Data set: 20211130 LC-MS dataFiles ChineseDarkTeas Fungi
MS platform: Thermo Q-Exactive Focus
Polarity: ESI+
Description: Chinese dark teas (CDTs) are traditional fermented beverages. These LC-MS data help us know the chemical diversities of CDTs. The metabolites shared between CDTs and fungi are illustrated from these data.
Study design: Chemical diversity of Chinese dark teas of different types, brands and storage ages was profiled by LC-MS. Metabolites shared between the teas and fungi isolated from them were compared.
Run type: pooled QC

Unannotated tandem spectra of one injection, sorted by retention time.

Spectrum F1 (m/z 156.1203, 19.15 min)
moz: [59.0316,77.0418,93.0367,105.0732,133.1047]
relInt: [13,36,6,100,31]

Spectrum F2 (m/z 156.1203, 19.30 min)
moz: [59.0314,62.9899,77.0418,81.0003,87.0624,93.0368,105.0732,115.0941,128.0890,133.1044,156.1208]
relInt: [6,5,37,5,5,12,100,4,11,28,5]

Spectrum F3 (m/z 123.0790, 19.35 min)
moz: [73.4141,78.2553,81.0698,82.0527,89.5860]
relInt: [6,8,8,100,7]

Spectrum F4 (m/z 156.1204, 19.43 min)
moz: [59.0315,62.9900,77.0418,81.0002,87.0623,93.0368,105.0732,115.0947,128.0892,133.1044,156.1212]
relInt: [5,5,41,5,5,16,100,5,12,30,5]

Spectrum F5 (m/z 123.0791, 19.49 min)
moz: [82.0527,123.0803]
relInt: [100,17]

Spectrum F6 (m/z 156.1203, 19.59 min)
moz: [59.0315,75.0260,77.0419,87.0625,93.0368,105.0732,133.1047]
relInt: [12,4,38,9,11,100,31]

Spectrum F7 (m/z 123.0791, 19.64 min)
moz: [82.0527,123.0806]
relInt: [100,20]

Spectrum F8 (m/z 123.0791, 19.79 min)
moz: [82.0527]
relInt: [100]

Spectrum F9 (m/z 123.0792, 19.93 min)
moz: [72.9557,77.8880,82.0527]
relInt: [5,6,100]

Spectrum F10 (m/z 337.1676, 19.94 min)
moz: [116.9844,131.0004,140.9845,143.0003,155.0004,167.0005,174.9899,189.0057,203.0212,225.0418,238.7472,239.0577,335.1510,337.1660]
relInt: [4,16,15,14,6,5,5,14,4,12,3,7,12,100]

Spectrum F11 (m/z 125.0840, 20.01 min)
moz: [83.0605,84.0445,84.0640,93.8656,125.0829]
relInt: [34,100,24,18,97]

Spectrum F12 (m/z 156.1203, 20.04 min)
moz: [59.0317,62.9900,75.0264,77.0419,93.0367,98.0477,105.0732,133.1045]
relInt: [14,6,5,39,4,6,100,28]

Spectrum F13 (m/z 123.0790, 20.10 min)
moz: [82.0527,123.0799]
relInt: [100,10]

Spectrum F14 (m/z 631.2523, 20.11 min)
moz: [61.0144,80.0759,212.1425,390.7351,537.2288,555.2352,587.2703,613.2381,631.2540]
relInt: [4,4,4,5,26,10,6,7,100]

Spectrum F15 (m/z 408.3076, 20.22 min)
moz: [81.0187,94.0266,125.8455,192.1370,221.1754,223.8064,236.1621,250.1776,266.1733,278.2083,342.9410,362.3026,400.6566,406.2926]
relInt: [62,12,6,6,49,8,28,100,28,6,6,14,6,11]

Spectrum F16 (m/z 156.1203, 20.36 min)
moz: [59.0315,75.0258,77.0418,87.0628,93.0368,98.0476,105.0732,115.0942,133.1044]
relInt: [20,4,36,4,5,5,100,6,22]

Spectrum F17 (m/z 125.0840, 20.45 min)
moz: [83.0604,84.0446,84.0555,84.0639,125.0831]
relInt: [17,79,11,18,100]

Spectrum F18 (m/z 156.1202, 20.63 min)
moz: [59.0315,75.0262,77.0419,87.0626,93.0367,98.0479,105.0732,133.1048,139.0741]
relInt: [7,5,26,7,6,10,100,28,17]

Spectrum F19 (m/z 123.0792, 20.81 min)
moz: [82.0527]
relInt: [100]

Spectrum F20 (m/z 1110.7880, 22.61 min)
moz: [90.9768,158.9650,226.9517,362.9275,430.9144,498.9033,566.8905,634.8792,702.8621,770.8489,838.8396,906.8233,974.8173]
relInt: [100,23,16,16,29,17,22,10,18,17,29,12,12]

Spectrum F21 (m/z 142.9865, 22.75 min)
moz: [56.9652,61.0075,70.0127,79.0180,88.0233,118.9675]
relInt: [29,6,36,100,19,5]

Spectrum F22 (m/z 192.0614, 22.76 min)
moz: [68.9823,82.0139,86.9928,100.0244,105.0034,110.0087,118.0350,128.0194,146.0299,151.0354]
relInt: [7,11,18,24,18,13,7,100,21,14]

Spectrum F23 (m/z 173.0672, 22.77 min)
moz: [82.0139,99.0033,100.0245,117.9700,118.0349,122.0193,123.0404,132.0036,141.0509,150.0143]
relInt: [33,16,100,7,33,39,16,10,7,47]

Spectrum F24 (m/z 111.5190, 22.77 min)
moz: [57.9351,59.9306,67.9902,75.9354,78.9990,79.9966,88.0044,89.0019,93.9461,97.0096,98.0073,100.0109]
relInt: [5,7,18,14,4,7,100,86,5,67,52,36]

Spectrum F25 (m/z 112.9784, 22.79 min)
moz: [71.9520,80.9957,90.0008,99.0061]
relInt: [10,11,100,81]

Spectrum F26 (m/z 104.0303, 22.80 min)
moz: [60.9580,72.0091,81.0144,90.0199]
relInt: [100,14,33,27]

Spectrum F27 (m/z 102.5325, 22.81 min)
moz: [56.9652,68.0118,70.0129,79.0179,88.0233]
relInt: [100,19,5,18,11]

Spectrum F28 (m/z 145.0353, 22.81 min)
moz: [60.9581,60.9868,62.9293,78.9972,81.0144,90.0197,97.0079,99.0035,103.9557,104.0087,121.9663,122.0193,145.0351]
relInt: [4,5,45,10,10,8,10,6,7,5,100,100,4]

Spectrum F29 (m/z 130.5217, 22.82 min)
moz: [51.9403,67.9351,76.0015,77.9987,85.0069,85.9455,87.0040,94.0123,96.0095,108.0228,113.9638,118.9432,126.9721,128.9513]
relInt: [5,37,14,11,100,6,71,12,8,11,19,4,53,6]

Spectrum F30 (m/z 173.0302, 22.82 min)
moz: [60.9869,80.9929,99.0034,104.0088,122.0193,132.0038,150.0143,173.0311]
relInt: [5,9,28,8,78,21,100,4]

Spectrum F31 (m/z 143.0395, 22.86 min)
moz: [56.9652,61.0075,70.0127,79.0180,88.0232,102.0339]
relInt: [29,6,37,100,12,4]

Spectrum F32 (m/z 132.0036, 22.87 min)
moz: [78.9989,88.0043,89.0020,97.0097,98.0073,99.0034,100.0144,111.0204,115.9641,116.9719,117.9596,122.0192]
relInt: [10,100,44,49,18,8,25,5,34,9,10,14]

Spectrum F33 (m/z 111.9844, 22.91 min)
moz: [70.9580,79.9968,89.0021,98.0074,107.0127]
relInt: [6,10,100,63,7]

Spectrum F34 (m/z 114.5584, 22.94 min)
moz: [62.0240,71.0293,80.0345]
relInt: [9,100,20]

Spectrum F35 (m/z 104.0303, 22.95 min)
moz: [60.0812,60.9580,72.0092,81.0146,90.0198,97.0077]
relInt: [6,100,5,40,29,12]

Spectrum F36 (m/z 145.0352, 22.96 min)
moz: [60.9867,62.9294,78.9972,97.0077,99.0034,104.0085,121.9663,122.0193]
relInt: [6,17,8,12,5,5,38,100]

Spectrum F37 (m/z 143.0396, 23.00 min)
moz: [56.9652,61.0074,70.0127,79.0180,88.0233]
relInt: [29,5,33,100,20]

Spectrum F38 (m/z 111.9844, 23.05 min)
moz: [70.9580,79.9967,89.0020,98.0074]
relInt: [8,8,100,67]

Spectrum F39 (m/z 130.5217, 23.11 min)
moz: [72.9371,77.9988,85.0068,87.0042,96.0096,113.9638,126.9721]
relInt: [4,16,7,100,9,30,5]

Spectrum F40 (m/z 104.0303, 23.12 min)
moz: [60.0810,60.9580,72.0091,81.0144,90.0198,97.0076]
relInt: [7,100,13,48,24,6]

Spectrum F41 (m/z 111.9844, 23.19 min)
moz: [59.9307,70.9581,79.9967,88.9686,89.0019,98.0073,107.0126]
relInt: [6,11,9,13,100,87,7]

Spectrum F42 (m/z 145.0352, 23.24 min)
moz: [62.9293,78.9972,81.0144,90.0196,97.0078,99.0034,121.9663,122.0193,145.0352]
relInt: [17,7,6,4,16,7,34,100,5]

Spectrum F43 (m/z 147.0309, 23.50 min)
moz: [64.9276,78.9971,97.0079,123.9646,124.0151,142.0256,147.0310]
relInt: [5,4,7,10,100,14,8]

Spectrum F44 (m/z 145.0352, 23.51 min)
moz: [60.9580,62.9294,78.9971,81.0145,90.0198,97.0078,99.0035,103.9557,121.9663,122.0194,145.0354]
relInt: [5,29,5,14,8,19,6,4,67,100,8]

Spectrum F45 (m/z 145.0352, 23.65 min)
moz: [60.9580,62.9294,78.9972,81.0144,90.0198,97.0077,99.0033,121.9663,122.0193,145.0354]
relInt: [6,26,6,11,7,18,5,59,100,8]

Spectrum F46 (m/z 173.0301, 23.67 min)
moz: [97.0078,99.0034,104.0087,122.0193,125.9608,132.0037,145.0350,148.9771,149.9798,150.0143,173.0301]
relInt: [7,31,6,79,6,19,5,6,7,100,9]

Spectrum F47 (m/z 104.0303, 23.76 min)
moz: [58.0657,60.0811,60.9581,72.0092,81.0145,90.0198,97.0078]
relInt: [8,47,100,6,52,19,7]

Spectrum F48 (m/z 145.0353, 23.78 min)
moz: [60.9580,62.9294,78.9971,81.0145,90.0199,97.0078,99.0033,104.0087,121.9663,122.0194,145.0353]
relInt: [5,20,6,12,7,15,7,4,41,100,6]

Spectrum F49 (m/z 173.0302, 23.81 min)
moz: [97.0078,99.0034,104.0085,122.0194,132.0037,145.0358,148.9769,149.9798,150.0143,173.0304]
relInt: [7,31,5,76,19,5,5,6,100,9]

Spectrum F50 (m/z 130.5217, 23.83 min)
moz: [67.9352,85.0070,87.0040,89.8933,94.0120,96.0095,113.9637,121.8898,126.9721]
relInt: [30,79,100,6,9,10,30,7,30]

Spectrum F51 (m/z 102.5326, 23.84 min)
moz: [56.9652,68.0118,70.0128,79.0179,88.0232]
relInt: [100,23,7,31,8]

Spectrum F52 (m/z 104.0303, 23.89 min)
moz: [58.0656,60.0812,60.9581,72.0091,81.0145,90.0200]
relInt: [4,25,100,15,48,23]

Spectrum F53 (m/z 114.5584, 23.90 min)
moz: [62.0240,71.0293,80.0345]
relInt: [12,100,19]

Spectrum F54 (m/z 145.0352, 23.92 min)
moz: [60.9869,62.9294,78.9971,81.0144,90.0198,97.0077,99.0034,104.0086,121.9663,122.0194,145.0352]
relInt: [4,10,7,11,5,13,5,4,23,100,6]

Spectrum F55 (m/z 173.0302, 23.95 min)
moz: [80.9927,97.0078,99.0034,104.0086,122.0194,132.0036,150.0143,173.0300]
relInt: [5,8,30,5,78,18,100,9]

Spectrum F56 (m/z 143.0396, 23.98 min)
moz: [56.9652,61.0075,70.0127,79.0180,88.0233]
relInt: [32,4,30,100,36]

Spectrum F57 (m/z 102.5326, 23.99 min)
moz: [56.9652,68.0118,77.0170,79.0180,88.0232]
relInt: [100,20,9,21,10]

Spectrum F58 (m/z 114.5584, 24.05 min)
moz: [62.0240,71.0293,80.0345]
relInt: [12,100,17]

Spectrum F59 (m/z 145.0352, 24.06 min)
moz: [60.9868,62.9294,78.9972,81.0144,97.0078,99.0034,104.0089,121.9663,122.0194]
relInt: [5,6,9,6,10,5,4,11,100]

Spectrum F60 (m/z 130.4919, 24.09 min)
moz: [67.9351,72.9373,77.9988,85.0070,87.0042,96.0094,113.9637,126.9722]
relInt: [6,4,16,31,100,11,25,19]

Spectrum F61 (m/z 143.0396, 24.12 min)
moz: [56.9652,61.0074,70.0127,79.0180,88.0232]
relInt: [26,6,39,100,11]

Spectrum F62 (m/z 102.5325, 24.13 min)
moz: [56.9652,59.0065,68.0119,77.0171,79.0179,88.0233]
relInt: [100,7,20,8,29,9]

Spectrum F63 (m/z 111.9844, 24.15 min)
moz: [70.9580,79.9967,89.0021,98.0074]
relInt: [12,10,100,67]

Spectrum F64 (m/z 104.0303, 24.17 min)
moz: [60.9580,72.0091,81.0144,90.0197,97.0077]
relInt: [100,5,41,23,13]

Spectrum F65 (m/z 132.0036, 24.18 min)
moz: [68.0078,73.0286,78.9988,88.0044,89.0021,97.0095,98.0074,99.0034,100.0142,115.9643,116.9718,117.9595,122.0194]
relInt: [4,4,12,67,32,49,21,59,16,29,9,9,100]

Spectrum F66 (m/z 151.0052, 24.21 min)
moz: [68.9523,68.9824,78.9347,82.0138,86.9930,100.0245,105.0036,110.0090,118.0350,128.0194,146.0301]
relInt: [48,27,4,24,42,69,24,16,13,100,20]

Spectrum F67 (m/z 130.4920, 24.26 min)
moz: [72.9374,77.9988,87.0042,96.0094,113.9639]
relInt: [5,18,100,7,27]

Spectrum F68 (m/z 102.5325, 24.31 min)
moz: [56.9652,59.0068,68.0118,77.0170,79.0180,88.0234]
relInt: [100,7,15,7,21,11]

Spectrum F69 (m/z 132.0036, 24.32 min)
moz: [77.0131,88.0044,89.0020,90.9477,97.0093,98.0073,99.0033,100.0142,115.9642,116.9718,117.9593,122.0193,126.9983]
relInt: [4,61,27,9,45,16,59,21,26,9,8,100,7]

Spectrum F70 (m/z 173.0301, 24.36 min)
moz: [55.9348,71.9294,89.9400,99.0034,107.9507,122.0193,125.9612,128.9510,130.9665,131.9685,132.0037,148.9771,149.9795,150.0143]
relInt: [7,7,9,25,10,72,8,6,7,8,17,16,18,100]

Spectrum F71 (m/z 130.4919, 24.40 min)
moz: [77.9988,87.0042,96.0094,113.9639]
relInt: [16,100,9,31]

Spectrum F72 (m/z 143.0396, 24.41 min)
moz: [56.9652,70.0127,79.0180,88.0233,97.0077,120.0237]
relInt: [28,25,100,35,4,9]

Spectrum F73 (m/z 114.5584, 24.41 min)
moz: [62.0240,71.0293,80.0345]
relInt: [11,100,19]

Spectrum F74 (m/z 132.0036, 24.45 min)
moz: [72.9372,78.9986,88.0044,89.0022,90.9478,97.0094,98.0073,99.0034,100.0137,108.9585,115.9642,117.9597,122.0194,125.9608]
relInt: [15,8,65,26,21,48,9,60,9,10,23,8,100,9]

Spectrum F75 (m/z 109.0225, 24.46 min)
moz: [77.0011,86.0065,88.9525,95.0118]
relInt: [27,100,5,5]

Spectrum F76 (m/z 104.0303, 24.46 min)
moz: [60.9580,72.0090,81.0145,90.0199,97.0078,99.0033]
relInt: [100,6,47,23,24,6]

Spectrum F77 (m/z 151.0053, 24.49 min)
moz: [68.9523,68.9824,82.0138,86.9928,87.0041,100.0245,105.0034,110.0088,118.0350,118.9839,123.0141,127.9894,128.0194,146.0299]
relInt: [100,11,11,30,10,55,47,10,23,9,14,9,89,22]

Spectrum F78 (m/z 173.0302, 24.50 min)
moz: [71.9294,89.9400,99.0034,104.0088,107.9505,122.0194,125.9611,128.9508,130.9666,131.9682,132.0037,148.9773,149.9791,150.0143]
relInt: [11,11,27,9,13,82,9,9,10,11,17,22,25,100]

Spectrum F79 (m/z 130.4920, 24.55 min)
moz: [77.9989,87.0042,96.0095,113.9639]
relInt: [20,100,10,27]

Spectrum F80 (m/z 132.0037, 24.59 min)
moz: [72.9373,77.0130,88.0045,89.0022,90.9479,97.0094,98.0077,99.0034,100.0142,108.9586,113.9641,115.9644,122.0195,125.9613]
relInt: [20,8,55,27,35,40,13,58,15,9,13,21,100,13]

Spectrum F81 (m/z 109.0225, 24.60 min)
moz: [77.0012,86.0065,88.9524,95.0118]
relInt: [15,100,5,10]

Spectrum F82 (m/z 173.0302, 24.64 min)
moz: [55.9348,71.9295,89.9401,99.0034,107.9505,122.0194,125.9613,128.9509,130.9665,131.9683,132.0036,148.9772,149.9794,150.0144]
relInt: [9,11,15,29,18,76,13,10,15,13,21,26,37,100]

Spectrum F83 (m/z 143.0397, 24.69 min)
moz: [56.9652,70.0127,78.9972,79.0180,88.0233,97.0078,120.0238]
relInt: [34,26,5,100,45,11,31]

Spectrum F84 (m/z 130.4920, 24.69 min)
moz: [77.9988,87.0042,96.0094,113.9638]
relInt: [19,100,8,28]

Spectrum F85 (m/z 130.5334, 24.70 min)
moz: [72.9372,77.9988,87.0042,96.0095,113.9639]
relInt: [4,18,100,8,29]

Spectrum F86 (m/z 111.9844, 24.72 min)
moz: [55.9348,59.9306,70.9420,70.9581,79.9968,88.9528,88.9686,89.0021,98.0075,106.9789,107.0125]
relInt: [8,7,9,29,9,12,24,100,82,5,6]

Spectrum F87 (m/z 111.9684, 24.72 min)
moz: [59.9307,70.9419,70.9581,79.9969,88.9523,88.9683,89.0021,98.0076,107.0127]
relInt: [4,7,38,7,6,6,100,59,5]

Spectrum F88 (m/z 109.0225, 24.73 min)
moz: [77.0012,86.0065,88.9525,95.0118]
relInt: [15,100,4,9]

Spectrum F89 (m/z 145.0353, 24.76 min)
moz: [60.9868,62.9294,78.9972,97.0079,104.0088,121.9664,122.0194]
relInt: [7,5,9,10,5,12,100]

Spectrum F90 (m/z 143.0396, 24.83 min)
moz: [56.9652,70.0127,78.9972,79.0180,88.0233,97.0078,120.0238]
relInt: [32,22,6,100,48,14,33]

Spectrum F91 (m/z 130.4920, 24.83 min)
moz: [77.9989,87.0042,96.0095,113.9638]
relInt: [19,100,8,30]
